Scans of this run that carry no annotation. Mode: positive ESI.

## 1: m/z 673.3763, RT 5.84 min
++++, over 60%	207.0984
+++, 25 to 60%	438.2009; 437.1992; 177.0895
++, 5 to 25%	630.4258; 369.3198; 329.1967; 283.1562; 264.8708; 178.0824

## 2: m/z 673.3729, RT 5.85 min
++++, over 60%	283.1498; 207.1008
+++, 25 to 60%	177.0902
++, 5 to 25%	613.3290; 595.4146; 585.0879; 485.1031; 437.1980; 253.1412; 208.1102

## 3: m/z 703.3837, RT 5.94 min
++++, over 60%	283.1511; 207.1004
+++, 25 to 60%	177.0859
++, 5 to 25%	701.3547; 641.2673; 507.0290; 437.2000; 391.2038; 381.1032; 329.1978

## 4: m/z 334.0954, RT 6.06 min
++++, over 60%	233.1931; 227.1346
+++, 25 to 60%	317.1461; 316.8780; 314.2238; 306.8622; 261.1076; 234.1906; 213.1216; 208.9340

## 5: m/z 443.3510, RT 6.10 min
++++, over 60%	285.1834
+++, 25 to 60%	443.3478; 407.3318; 297.2183; 287.2032; 191.1087
++, 5 to 25%	296.2069; 286.1832; 227.1780; 185.1321

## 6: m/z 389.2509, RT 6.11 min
++++, over 60%	389.2487
++, 5 to 25%	375.8536; 359.2612; 356.0448; 345.9966; 296.2892; 232.0029; 221.0616; 215.1345; 202.1029

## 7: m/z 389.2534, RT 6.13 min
++++, over 60%	389.2556
++, 5 to 25%	373.2213; 371.1860; 338.9450; 326.3103; 315.9924; 303.1052; 290.8785; 257.0915; 216.1168

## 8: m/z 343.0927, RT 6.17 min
++++, over 60%	261.0154
+++, 25 to 60%	263.0106
++, 5 to 25%	301.1970; 291.0275; 282.8920; 281.9999; 262.0164; 257.2679; 244.9554; 243.0131

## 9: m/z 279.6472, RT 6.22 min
++++, over 60%	240.0968
+++, 25 to 60%	230.0536; 216.9313; 215.1835; 207.0663; 204.0640; 184.0750; 181.0300; 173.0057
++, 5 to 25%	222.0194

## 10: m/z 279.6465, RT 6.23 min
++++, over 60%	240.0995; 184.0731
+++, 25 to 60%	259.1704; 181.0232
++, 5 to 25%	261.0748; 257.1498; 251.0747; 241.1014; 229.0214; 194.1367

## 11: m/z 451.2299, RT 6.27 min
++++, over 60%	451.2266
++, 5 to 25%	421.3309; 403.1223; 395.0854; 356.3152; 304.9887; 274.8700; 234.1150
+, up to 5%	280.9469; 244.8503

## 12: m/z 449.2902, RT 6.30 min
++++, over 60%	353.2512; 350.1847; 324.2073; 268.1058
+++, 25 to 60%	367.2156; 242.1269; 225.1055
++, 5 to 25%	325.2093; 269.1084; 199.1201

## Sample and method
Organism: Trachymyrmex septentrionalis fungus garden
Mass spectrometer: maXis
Study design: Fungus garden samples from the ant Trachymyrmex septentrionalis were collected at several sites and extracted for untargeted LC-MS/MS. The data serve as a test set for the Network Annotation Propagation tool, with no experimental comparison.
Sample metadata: material: fungus garden; extract: dichloromethane/methanol; method: C18 reversed phase, ESI, maXis Q-TOF
Dataset: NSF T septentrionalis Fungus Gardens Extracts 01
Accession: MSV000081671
